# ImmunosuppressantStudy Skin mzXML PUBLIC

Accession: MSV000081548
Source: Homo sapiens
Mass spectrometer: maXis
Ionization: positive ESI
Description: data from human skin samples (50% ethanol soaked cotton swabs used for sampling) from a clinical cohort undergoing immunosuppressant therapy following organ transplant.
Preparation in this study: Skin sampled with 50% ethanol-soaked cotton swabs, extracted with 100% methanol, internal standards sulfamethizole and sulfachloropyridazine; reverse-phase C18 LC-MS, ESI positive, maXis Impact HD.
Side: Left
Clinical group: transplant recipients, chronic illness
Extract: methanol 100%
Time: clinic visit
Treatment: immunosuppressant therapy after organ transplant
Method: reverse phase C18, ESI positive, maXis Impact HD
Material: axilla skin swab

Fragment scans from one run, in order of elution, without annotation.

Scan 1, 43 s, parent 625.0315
-----
269.9360|22
289.9457|20
331.9538|41
351.9615|22
393.9696|64
413.9774|37
415.9716|38
455.9875|28
475.9919|43
477.9888|75
540.0058|170
541.0106|43
558.0157|68
622.0286|999
623.0311|398
-----

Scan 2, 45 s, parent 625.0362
-----
289.9427|22
331.9539|31
351.9592|23
393.9709|50
413.9753|25
415.9713|32
455.9885|27
475.9935|38
477.9881|94
540.0054|156
541.0066|41
558.0150|50
622.0283|999
623.0307|332
-----

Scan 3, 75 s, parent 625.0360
-----
269.9351|28
331.9518|26
393.9709|46
413.9771|21
415.9717|29
455.9885|43
475.9913|39
477.9876|65
540.0062|140
541.0106|34
558.0164|60
622.0285|999
623.0319|356
-----

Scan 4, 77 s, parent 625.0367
-----
331.9531|39
393.9691|44
413.9751|34
415.9704|38
455.9866|41
475.9949|38
477.9883|64
478.9898|26
540.0049|134
541.0104|48
558.0140|49
622.0287|999
623.0302|391
-----

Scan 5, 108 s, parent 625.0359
-----
289.9424|23
331.9544|27
351.9604|20
393.9715|58
413.9776|28
455.9872|34
475.9944|41
477.9885|52
540.0051|171
541.0077|44
558.0167|64
622.0283|999
623.0304|357
-----

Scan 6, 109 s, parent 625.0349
-----
331.9562|27
393.9708|45
413.9771|27
455.9874|38
475.9932|34
477.9878|64
540.0049|126
541.0095|37
558.0151|55
622.0287|999
623.0305|337
-----

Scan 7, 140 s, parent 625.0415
-----
331.9537|22
393.9716|63
413.9754|36
415.9728|33
455.9861|36
475.9918|39
477.9873|69
540.0054|155
541.0098|50
558.0146|54
622.0286|999
623.0307|368
-----

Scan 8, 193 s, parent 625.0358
-----
289.9416|27
331.9525|20
393.9691|50
413.9763|21
415.9733|30
455.9871|44
475.9928|62
477.9902|76
540.0051|145
541.0069|43
558.0146|89
622.0279|999
623.0303|433
-----

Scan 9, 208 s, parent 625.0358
-----
287.9465|20
289.9416|28
331.9539|48
351.9615|21
391.9797|23
393.9700|50
413.9770|34
415.9704|30
455.9863|38
475.9919|42
477.9893|74
540.0051|159
541.0078|51
558.0168|56
622.0278|999
623.0307|330
-----

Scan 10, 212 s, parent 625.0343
-----
125.9919|21
331.9535|41
393.9702|48
413.9779|37
415.9725|41
455.9883|40
457.9842|20
475.9927|53
477.9898|94
540.0060|170
541.0101|39
558.0173|89
622.0279|999
623.0316|324
-----

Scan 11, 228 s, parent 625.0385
-----
125.9918|20
331.9540|34
351.9623|26
393.9703|36
395.9711|24
413.9771|37
415.9745|44
455.9886|56
475.9946|54
477.9896|87
478.9911|25
540.0049|145
541.0065|63
558.0128|69
622.0290|999
623.0314|428
-----

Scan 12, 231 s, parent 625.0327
-----
289.9442|27
331.9541|37
393.9698|29
413.9766|44
415.9748|29
455.9867|32
457.9818|22
475.9933|42
477.9880|64
478.9905|21
540.0050|150
541.0071|57
558.0151|62
622.0292|999
623.0325|354
-----

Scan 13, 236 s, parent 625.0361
-----
125.9889|21
331.9560|46
351.9584|23
373.9594|24
393.9711|46
413.9750|50
415.9699|31
455.9869|56
475.9930|43
477.9885|81
540.0056|170
541.0071|47
558.0168|51
622.0289|999
623.0310|357
-----

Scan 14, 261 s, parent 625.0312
-----
289.9448|21
331.9523|30
371.9652|21
393.9716|69
413.9775|36
415.9754|59
455.9888|57
475.9951|47
477.9910|80
540.0054|174
541.0102|44
558.0146|53
559.0174|27
622.0287|999
623.0321|403
-----

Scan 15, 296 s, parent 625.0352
-----
331.9551|29
351.9611|28
393.9696|70
413.9742|44
415.9726|33
455.9890|33
456.9939|21
475.9932|41
477.9904|76
478.9860|22
540.0054|181
541.0059|46
558.0172|57
622.0291|999
623.0308|290
-----

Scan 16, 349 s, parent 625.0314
-----
245.9358|23
269.9391|20
287.9471|21
289.9423|30
331.9543|51
352.9467|21
393.9707|49
411.9797|34
413.9775|37
415.9738|38
455.9882|65
475.9924|41
477.9905|81
540.0047|148
541.0098|39
558.0179|35
559.0232|29
622.0289|999
623.0308|300
623.1188|21
-----

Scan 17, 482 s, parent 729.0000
-----
50.8987|116
116.0827|139
156.1868|123
157.1415|139
175.1331|147
211.0901|120
213.1145|120
213.9788|123
289.0309|127
372.2437|85
389.2441|147
453.0459|154
561.3590|77
587.5444|185
621.4202|120
661.4558|77
679.4623|123
680.4489|177
728.9978|999
-----

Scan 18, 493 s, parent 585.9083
-----
117.0913|603
310.0032|565
312.9907|565
317.1299|698
329.2480|603
338.1422|565
351.1814|603
368.9462|396
386.9767|622
416.9806|679
583.3741|999
584.3954|641
-----

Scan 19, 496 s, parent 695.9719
-----
87.0439|999
115.0785|257
117.0856|227
145.0877|416
184.9121|265
203.1273|431
233.1767|484
235.1889|227
263.9601|235
315.2387|227
329.1971|235
352.8998|265
368.2212|340
368.7908|303
368.9476|250
414.2763|257
440.8284|272
449.3149|227
476.2805|272
573.3711|303
661.3536|295
675.4388|235
-----

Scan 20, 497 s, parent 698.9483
-----
87.0439|186
115.0743|75
117.0933|71
118.0910|89
184.8893|78
232.1599|75
292.7670|73
305.8828|73
341.1966|80
353.0532|71
417.2381|190
445.2800|73
457.2731|94
458.2851|63
467.2405|73
649.4120|68
675.2069|82
675.4586|73
675.9542|49
676.9491|82
697.0892|75
698.9490|999
-----

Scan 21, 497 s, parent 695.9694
-----
87.0441|999
97.0623|270
109.1038|174
115.0743|196
117.0890|185
151.0137|180
181.1216|201
185.8876|180
203.1305|513
233.1782|301
301.1574|180
385.2428|201
399.2330|196
415.2271|180
473.3254|180
475.2849|180
565.9730|174
591.3706|206
655.8953|254
675.8611|217
675.9454|317
693.3795|201
-----

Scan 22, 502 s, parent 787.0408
-----
87.0439|88
102.1018|78
117.0880|130
125.0821|76
175.1322|130
180.8940|78
203.1274|78
217.0222|78
233.1765|93
255.1760|91
285.8001|73
293.2206|81
300.8156|78
313.2074|127
331.1840|86
389.2482|91
412.8349|73
429.2817|86
481.9956|78
558.7245|110
679.4490|91
787.0389|999
-----

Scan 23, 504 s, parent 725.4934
-----
87.0436|999
88.0432|165
104.0061|165
153.1012|155
159.1375|240
175.1310|180
184.8906|285
200.1203|175
203.1306|240
204.1179|160
229.1417|300
256.2588|165
313.2021|160
399.2360|165
475.2730|270
495.2644|180
685.4353|515
686.4341|205
704.4894|290
704.9534|160
705.4484|185
725.4976|320
-----

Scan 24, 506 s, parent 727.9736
-----
87.0431|280
133.0862|84
145.0872|101
184.8880|82
203.1314|205
221.1428|80
229.1356|82
234.1822|77
261.1729|167
262.1741|104
387.2429|89
399.2340|159
417.2480|111
469.8486|80
489.9677|82
685.4379|261
686.4310|82
704.4601|159
704.9815|106
725.8085|205
725.8452|130
727.9706|999
-----

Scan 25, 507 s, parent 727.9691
-----
87.0412|323
148.0065|70
191.0085|81
216.9047|67
359.2055|61
360.1984|92
533.3333|117
588.5529|81
650.4312|103
651.4310|81
661.4662|74
685.4276|79
686.4504|70
704.4675|88
704.9787|72
705.4609|88
706.3790|70
725.4862|141
725.8112|67
725.8434|153
726.0027|72
727.9728|999
-----

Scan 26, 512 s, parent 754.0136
-----
87.0436|999
145.0884|164
157.1205|185
203.1273|529
204.1289|147
209.0437|197
229.1446|151
233.1755|306
261.1673|269
287.6816|176
337.1064|139
341.1910|239
399.9484|134
417.2468|143
418.2337|155
476.2950|239
515.3116|143
533.3239|139
649.4174|201
707.4570|139
733.4812|260
735.0118|151
-----

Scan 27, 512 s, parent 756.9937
-----
87.0441|141
203.1299|218
217.1864|49
225.0369|50
258.1653|68
261.1732|62
280.1902|46
320.2190|58
333.8893|50
341.1856|75
345.2021|65
410.7979|46
414.2561|51
439.7713|53
457.2552|46
487.3333|55
533.3356|72
567.8604|51
591.3627|55
733.4774|54
754.0406|54
756.9924|999
-----

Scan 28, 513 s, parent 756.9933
-----
87.0425|166
99.0798|81
157.1214|54
184.0817|55
204.1320|67
229.1489|51
261.1747|71
319.2136|49
341.2043|65
352.0511|50
417.2419|60
421.8375|46
473.3038|50
475.2923|73
533.3294|60
591.3838|80
649.4055|59
733.4970|84
733.9966|54
750.0974|45
755.0032|50
756.9935|999
-----

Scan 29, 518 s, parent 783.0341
-----
87.0445|999
88.0619|235
99.0858|184
145.0871|184
175.1328|336
191.1326|184
203.1264|841
251.1962|168
254.8930|184
255.1560|240
258.1143|178
261.1720|520
262.1743|194
341.1918|224
359.2115|255
399.2308|326
533.3327|382
573.3715|189
631.3936|173
649.4074|250
707.4476|229
762.5108|199
-----

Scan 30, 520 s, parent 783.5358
-----
87.0433|999
115.0744|200
117.0902|160
145.0839|160
175.1326|328
184.8941|204
200.1210|230
203.1255|897
233.1783|576
261.1657|233
291.2224|168
319.2123|204
417.2469|288
475.2825|324
515.3149|168
533.3216|219
551.4104|175
559.5230|197
591.3733|383
592.3951|186
705.4337|171
763.0141|215
-----

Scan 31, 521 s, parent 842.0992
-----
97.0663|349
117.0912|999
157.1241|320
171.0988|405
175.1334|650
176.1383|320
186.1221|519
233.1761|688
234.1763|490
291.2175|528
300.2634|405
313.1977|443
331.1696|358
371.2391|424
411.1334|339
447.2918|320
559.5223|320
733.7605|386
734.4565|377
735.4769|424
750.8621|434
842.1085|547
-----

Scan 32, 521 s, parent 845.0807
-----
117.0918|114
139.1157|76
175.1322|148
244.1635|93
283.9080|95
291.1851|86
291.2195|83
297.1657|74
311.2931|74
313.1982|111
362.8381|74
389.2438|125
390.2588|95
430.2917|76
457.8129|93
538.3344|86
559.5186|107
560.5123|114
563.3679|86
679.4473|95
843.5687|190
845.0819|999
-----

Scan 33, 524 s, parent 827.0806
-----
115.0758|686
175.1288|867
211.0488|457
212.9952|361
233.1740|999
255.1630|445
291.0215|361
291.2107|433
313.1982|855
317.8873|518
319.2063|349
343.1884|397
394.3564|361
397.1890|385
427.2701|421
430.8423|385
447.2845|530
448.2980|373
457.8225|361
524.2238|433
570.8442|409
797.7302|421
-----

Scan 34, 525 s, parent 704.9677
-----
157.1256|162
163.0727|86
295.1842|89
295.9027|96
299.0645|63
322.3425|86
327.0721|76
353.2314|114
354.2325|76
355.0764|81
365.2196|96
419.1949|76
430.2429|76
487.3318|73
507.3408|86
559.5156|101
602.5073|81
651.7702|83
655.4410|121
669.9385|76
681.9709|119
704.9712|999
-----

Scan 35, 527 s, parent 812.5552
-----
87.0430|999
88.0468|426
117.0896|327
175.1315|190
200.1226|215
203.1259|535
204.1362|152
234.1790|140
255.1591|202
261.1711|349
341.1926|177
359.2029|159
399.2337|140
417.2438|433
429.2868|159
457.2769|171
475.2877|180
650.4209|137
747.4760|174
765.4966|149
809.4553|131
812.5491|159
-----

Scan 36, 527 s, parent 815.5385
-----
87.0434|525
99.1035|107
115.0752|107
145.0915|96
148.0041|91
203.1260|372
229.1385|99
235.1582|99
279.1827|91
359.2040|151
417.2446|127
418.2425|99
535.6616|104
538.8281|114
649.4235|133
707.4582|91
708.4763|120
770.4905|101
791.5327|96
791.5719|114
808.1470|99
815.5369|999
-----

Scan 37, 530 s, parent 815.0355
-----
87.0415|179
200.1269|93
203.1308|358
207.0619|95
318.8736|98
319.2044|138
342.1953|91
359.2032|102
376.6805|107
383.2056|83
417.2513|102
526.2143|222
690.4466|83
695.7498|93
708.4718|95
765.7284|79
792.0150|83
793.0359|81
812.5347|98
812.8764|95
813.0656|102
815.0359|999
-----

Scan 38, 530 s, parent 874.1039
-----
117.0904|123
185.8885|72
196.9664|74
242.8551|88
291.2224|228
376.2786|70
385.1963|72
407.2339|72
429.2751|72
473.1569|66
519.3071|68
547.1257|78
680.4736|101
777.5389|74
793.5352|86
796.2302|72
853.5890|72
854.5974|72
867.3229|88
871.2157|90
872.5906|144
874.1057|999
-----

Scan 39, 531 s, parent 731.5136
-----
79.0523|166
90.9805|171
117.0881|368
157.1229|999
157.1516|207
159.1350|176
175.1325|191
215.1631|269
226.9495|181
270.2451|171
294.9795|202
331.2421|238
351.7451|212
371.2403|269
371.2736|171
427.1637|197
429.2756|197
457.2779|223
527.3502|181
531.3019|171
681.4784|197
727.5377|171
-----

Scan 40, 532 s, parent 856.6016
-----
87.0425|452
115.0755|588
117.0925|848
186.1329|506
200.1204|862
203.0553|438
203.1257|999
204.1241|479
215.1487|630
233.1718|602
255.0934|438
255.1188|479
291.2224|903
308.2351|465
342.7279|438
399.2361|671
401.8986|465
475.3167|493
502.6742|465
529.8569|520
553.8775|438
852.5543|520
-----

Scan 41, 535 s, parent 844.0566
-----
87.0436|235
88.0505|51
117.0997|53
203.1289|71
233.1730|46
255.1569|54
261.1702|99
262.1687|43
283.1463|40
287.1885|47
341.1944|55
475.2899|79
533.3225|40
573.3725|65
591.3680|55
615.5655|42
708.4490|63
747.4854|43
823.5191|42
841.0605|42
841.5645|46
844.0575|999
-----

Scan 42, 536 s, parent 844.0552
-----
87.0440|261
203.1243|92
204.1316|53
255.1575|46
258.1671|74
261.1669|58
279.1861|58
341.1923|70
399.2332|74
417.2441|55
429.2887|91
457.2729|55
515.3182|66
533.3275|75
573.3133|45
591.3663|44
707.4456|58
765.4943|48
821.0493|44
841.0660|62
841.2119|45
844.0557|999
-----

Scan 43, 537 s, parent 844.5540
-----
87.0436|424
106.9677|98
151.0114|86
156.0624|119
157.1283|86
170.0401|88
203.1318|96
277.1635|86
284.9153|86
357.9647|91
373.0790|93
385.2430|93
417.2397|86
417.8226|93
453.9408|86
475.2802|114
591.3580|114
622.4182|88
623.9146|91
823.5350|101
841.5611|108
844.5551|999
-----

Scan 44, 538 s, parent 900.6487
-----
87.0458|320
115.0743|360
117.0922|789
131.0881|310
175.1333|999
187.1313|350
197.1117|350
203.1318|360
215.1457|370
222.1449|340
225.1021|310
231.1598|350
233.1734|639
273.1876|420
295.1348|400
377.7942|440
387.2312|450
390.2493|350
505.3340|330
534.8558|360
738.4985|310
840.4790|320
-----

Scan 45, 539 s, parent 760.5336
-----
115.0767|646
117.0891|470
129.0215|353
157.1223|999
175.1338|470
206.1431|411
226.9495|313
233.1716|421
325.1667|372
332.9768|382
368.1911|333
371.2361|490
397.1777|343
411.2666|304
446.7441|353
615.5758|411
702.5900|490
739.9933|333
756.4658|382
757.4921|539
757.6157|450
758.0027|313
-----

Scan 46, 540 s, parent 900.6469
-----
107.9629|219
117.0888|286
147.0126|231
159.1375|231
175.1346|999
201.1585|219
215.1450|414
233.1775|378
234.1784|207
273.1830|201
313.1952|238
319.1119|299
351.2747|231
389.2444|262
447.2915|280
488.3341|256
559.5244|353
656.7941|207
756.8273|231
795.5414|219
853.5664|384
900.6444|542
-----

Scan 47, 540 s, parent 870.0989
-----
87.0442|990
117.0913|865
145.0929|526
159.1386|339
175.1334|401
200.1239|348
203.1245|865
233.1748|330
261.1704|999
319.2151|401
341.1915|321
357.2042|321
417.2415|419
457.2708|321
475.2775|330
530.9119|312
649.4120|330
650.4250|339
735.4985|401
765.4909|330
866.0568|330
870.0876|437
-----

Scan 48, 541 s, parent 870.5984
-----
87.0446|999
117.0895|958
146.0941|328
200.1204|524
203.1291|934
204.1287|344
233.1754|377
261.1711|647
313.2093|336
319.2098|401
341.1917|696
359.1983|491
399.2390|459
417.2484|377
436.2936|336
475.2797|319
591.3751|516
649.4172|360
766.5181|377
806.5327|328
868.1277|385
870.5981|843
-----

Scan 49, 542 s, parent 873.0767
-----
87.0429|245
157.1202|76
200.1183|115
203.1295|132
204.1322|57
229.1458|49
258.1605|78
261.1691|99
319.2090|40
341.1645|39
341.1915|46
418.2639|43
475.2920|81
563.8437|40
649.4113|65
690.4462|51
867.0883|41
870.1055|40
870.5917|153
871.2039|51
871.4960|52
873.0779|999
-----

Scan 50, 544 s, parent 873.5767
-----
87.0433|231
117.0914|150
145.0896|74
203.1261|166
204.1264|111
221.1340|121
244.1665|82
261.1689|113
295.8935|76
359.2102|88
459.2728|90
533.3351|123
534.3369|119
707.3925|90
707.4542|113
765.4980|106
850.5599|84
870.6052|137
871.0959|92
871.6223|76
871.6799|80
873.5766|999
-----

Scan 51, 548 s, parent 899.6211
-----
87.0433|999
117.0897|840
145.0856|394
158.0891|272
175.1309|416
203.1278|802
231.0902|280
233.1754|507
254.0607|318
261.1689|348
319.2119|439
360.2252|280
396.8998|310
399.2201|325
457.2723|439
475.2937|386
583.4029|303
591.3615|325
691.4700|310
765.4972|409
820.6107|280
899.6252|575
-----

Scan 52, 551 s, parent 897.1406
-----
87.0437|999
88.0431|93
117.0907|139
145.0883|129
159.1374|136
175.1297|286
200.1223|234
203.1282|704
233.1744|100
261.1695|338
279.1760|223
291.2197|93
319.2139|102
341.1969|168
359.2049|100
399.2345|98
417.2452|95
418.2456|129
483.9998|118
512.9593|86
864.5972|107
895.1298|100
-----

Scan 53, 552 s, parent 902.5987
-----
87.0444|452
117.0892|166
145.0876|149
195.9754|101
203.1304|344
258.1620|144
261.1756|243
262.1685|99
320.2106|118
415.2270|130
475.2878|202
515.3188|147
591.3652|188
649.4128|125
650.3991|166
765.5020|123
823.5449|101
899.1017|106
899.6163|99
899.6699|99
900.1313|137
902.5967|999
-----

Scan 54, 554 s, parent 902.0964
-----
87.0434|490
117.0911|163
159.1398|91
175.1379|98
200.1230|89
203.1235|103
209.0753|125
233.0285|94
261.1672|250
341.1827|103
359.2004|185
417.2474|96
437.2899|98
475.2816|94
707.4553|113
843.0988|96
881.5823|86
899.1259|86
899.2573|94
899.6205|130
900.1652|91
902.0955|999
-----

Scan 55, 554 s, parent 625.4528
-----
117.0739|80
117.0897|92
123.0458|80
158.9640|78
233.1649|85
249.9192|78
312.0082|87
317.8783|106
320.1227|92
379.2391|83
393.9725|128
422.2425|83
494.0269|87
540.0007|300
541.0043|97
554.3784|80
558.0339|187
563.3750|92
595.6692|102
622.0292|999
623.0317|652
623.7451|83
-----

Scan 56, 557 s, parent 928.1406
-----
87.0429|999
88.0500|183
117.0906|244
145.0865|313
175.1282|225
176.1361|221
177.1133|183
200.1170|309
203.1273|942
229.1431|240
233.1759|423
261.1664|431
279.1832|336
291.2181|294
317.8715|179
341.1978|229
475.2805|313
591.3762|217
603.4186|195
823.5353|244
926.1629|164
928.1418|217
-----

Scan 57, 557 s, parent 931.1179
-----
87.0452|156
99.0754|52
145.0861|55
157.1266|59
175.1338|52
200.1219|86
203.1272|167
229.1417|55
233.1772|53
261.1684|86
262.1746|74
274.0262|52
319.2115|55
359.2113|77
475.2906|67
647.8524|60
824.5487|56
881.5944|66
928.1456|118
928.6423|255
929.1325|67
931.1165|999
-----

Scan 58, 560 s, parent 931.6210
-----
87.0432|420
87.0607|133
169.0572|133
175.1310|198
200.1174|250
203.1267|319
204.1324|172
216.9252|143
261.1637|185
319.2090|172
417.2364|202
515.3110|143
526.8701|143
533.3367|159
649.4128|159
650.4118|172
881.5657|192
883.5667|127
924.2899|156
928.1580|185
929.6585|163
931.6190|999
-----

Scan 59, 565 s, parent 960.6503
-----
87.0436|370
115.0743|121
175.1324|171
186.1219|99
203.1293|244
206.1401|121
229.1429|96
233.1757|279
235.1798|121
261.1682|206
262.1741|121
314.2072|137
359.2025|139
591.3907|112
723.5356|118
823.5245|104
928.7518|112
957.1598|257
958.1593|289
958.6631|145
958.7488|99
960.6489|999
-----

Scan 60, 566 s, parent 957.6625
-----
87.0428|824
99.0787|272
117.0881|284
135.0947|162
157.1206|207
175.1319|609
200.1213|398
203.1293|999
204.1301|179
233.1763|341
258.1620|341
261.1694|272
316.2035|175
320.2101|187
341.1955|240
407.2950|191
493.3454|175
515.3049|162
707.4605|191
824.5297|191
955.1752|276
957.6642|410
-----

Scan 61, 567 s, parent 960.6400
-----
87.0435|229
163.0957|224
171.1063|110
200.1202|194
203.1285|334
205.1386|92
255.1598|97
273.2188|87
359.2111|184
417.2522|112
459.2828|97
573.3719|115
591.3709|117
649.4061|97
765.4976|117
939.6076|100
956.1514|117
957.1729|122
957.6671|242
958.1512|421
958.6576|199
960.6404|999
-----

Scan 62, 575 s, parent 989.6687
-----
87.0439|346
115.0749|162
117.0902|209
145.0835|114
200.1180|109
203.1242|184
237.1076|109
242.2005|117
261.1711|114
319.2165|176
429.2818|128
475.2939|165
477.2848|103
505.3560|100
534.3259|117
591.3629|151
707.4375|106
937.6301|117
986.1752|235
986.6707|173
986.7229|184
989.6629|999
-----

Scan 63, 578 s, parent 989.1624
-----
87.0429|206
163.0933|131
175.1326|181
200.1262|178
203.1265|203
261.1717|166
313.2056|95
319.2152|120
341.1944|206
417.2409|105
475.2804|93
515.3181|110
531.3017|131
591.3664|126
672.7465|103
763.4815|93
880.5901|108
883.5762|93
986.1708|249
986.6865|186
987.1801|173
989.1602|999
-----
